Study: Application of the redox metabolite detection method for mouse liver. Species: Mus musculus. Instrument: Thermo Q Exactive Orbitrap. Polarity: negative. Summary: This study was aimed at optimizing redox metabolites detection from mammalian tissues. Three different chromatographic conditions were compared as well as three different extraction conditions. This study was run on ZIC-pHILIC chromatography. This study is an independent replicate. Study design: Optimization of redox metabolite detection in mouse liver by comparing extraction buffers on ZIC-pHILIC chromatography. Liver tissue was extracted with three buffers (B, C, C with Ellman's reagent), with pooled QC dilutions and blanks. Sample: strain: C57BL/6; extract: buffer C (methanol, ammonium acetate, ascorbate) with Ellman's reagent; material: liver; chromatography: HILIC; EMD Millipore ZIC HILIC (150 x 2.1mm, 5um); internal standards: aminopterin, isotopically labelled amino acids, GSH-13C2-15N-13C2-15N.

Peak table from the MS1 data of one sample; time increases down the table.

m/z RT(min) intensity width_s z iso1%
570.998 10.63 5.6e4 4 - -
665.110 10.63 5.3e4 4 1 28
340.125 10.63 4.8e4 3 - -
586.994 10.63 4.4e4 11 - -
526.824 10.63 4.0e4 13 - -
492.942 10.64 6.0e5 5 1 15
355.089 10.64 5.6e5 14 1 14
257.982 10.64 4.5e5 4 1 15
790.942 10.64 3.2e5 11 - -
304.061 10.64 1.7e5 5 - -
286.060 10.64 1.6e5 3 - -
168.991 10.64 1.2e5 13 - -
519.052 10.64 1.2e5 11 1 20
426.938 10.64 1.1e5 4 - -
118.952 10.64 1.1e5 33 - -
98.974 10.64 9.2e4 15 - -
260.993 10.64 8.5e4 6 - -
288.918 10.64 8.1e4 85 - -
133.009 10.64 7.6e4 13 - -
564.964 10.64 7.2e4 5 - -
654.997 10.64 6.0e4 6 - -
364.992 10.64 5.9e4 5 - -
601.140 10.64 5.5e4 16 - -
182.010 10.64 5.4e4 37 - -
276.988 10.64 4.9e4 5 - -
136.950 10.64 4.8e4 24 - -
362.993 10.64 4.5e4 4 - -
321.985 10.64 4.5e4 11 - -
531.943 10.64 4.3e4 5 - -
436.828 10.64 4.3e4 13 - -
229.987 10.64 4.2e4 9 - -
428.847 10.64 4.2e4 14 - -
423.162 10.64 4.0e4 10 - -
170.028 10.64 4.0e4 121 - -
314.993 10.64 3.9e4 11 - -
350.976 10.64 3.9e4 4 - -
534.804 10.66 5.4e4 11 - -
408.047 10.66 5.1e4 15 - -
409.044 10.68 1.8e5 13 1 13
261.038 10.68 1.5e5 12 - -
476.959 10.68 1.3e5 15 - -
378.982 10.68 1.2e5 20 - -
336.888 10.68 1.1e5 18 - -
96.977 10.68 7.3e4 15 - -
312.978 10.68 5.5e4 9 - -
574.938 10.68 4.9e4 13 - -
280.014 10.68 4.6e4 12 - -
356.862 10.68 4.2e4 20 - -
454.839 10.68 4.2e4 13 - -
404.061 10.68 4.0e4 11 - -
306.083 10.70 4.1e4 12 - -
348.026 10.72 7.7e4 11 - -
146.025 10.72 4.9e4 112 - -
96.973 10.72 4.9e4 13 - -
475.030 10.72 4.6e4 7 - -
238.910 10.72 4.4e4 20 - -
533.206 10.72 4.1e4 12 - -
629.138 10.73 3.4e5 12 1 24
349.022 10.73 3.2e5 10 1 14
425.039 10.73 1.6e5 11 1 10
257.982 10.75 4.0e5 4 1 18
492.942 10.75 3.7e5 4 - -
503.055 10.75 3.4e5 6 1 17
391.033 10.75 2.6e5 6 - -
407.028 10.75 2.4e5 11 1 12
304.061 10.75 1.1e5 6 - -
411.059 10.75 1.1e5 8 - -
286.060 10.75 1.0e5 3 - -
570.998 10.75 5.4e4 3 - -
566.980 10.75 4.9e4 3 - -
406.032 10.75 4.8e4 21 - -
127.076 10.75 4.2e4 57 - -
221.060 10.77 1.1e5 11 - -
426.937 10.77 7.2e4 4 - -
364.991 10.77 6.1e4 4 - -
260.993 10.77 5.3e4 5 - -
276.987 10.77 4.0e4 4 - -
288.120 10.77 3.9e4 12 - -
390.037 10.77 3.8e4 4 - -
387.011 10.79 2.5e5 13 - -
346.948 10.79 5.0e4 27 - -
341.109 10.79 3.9e4 10 - -
506.969 10.81 4.9e4 11 - -
446.933 10.81 4.0e4 15 - -
228.997 10.82 2.4e5 23 - -
467.045 10.82 1.6e5 14 1 17
326.974 10.82 1.6e5 17 1 9
328.938 10.82 1.4e5 21 - -
199.001 10.82 1.1e5 15 - -
549.063 10.82 9.2e4 11 - -
408.993 10.82 8.5e4 13 - -
180.060 10.82 4.4e4 20 - -
160.062 10.82 4.3e4 79 - -
497.055 10.84 2.9e5 12 1 17
535.037 10.84 1.1e5 15 1 16
519.037 10.84 6.1e4 10 - -
212.033 10.86 1.7e5 15 - -
110.025 10.86 1.6e5 483 - -
348.956 10.86 7.5e4 16 - -
579.075 10.86 7.1e4 9 - -
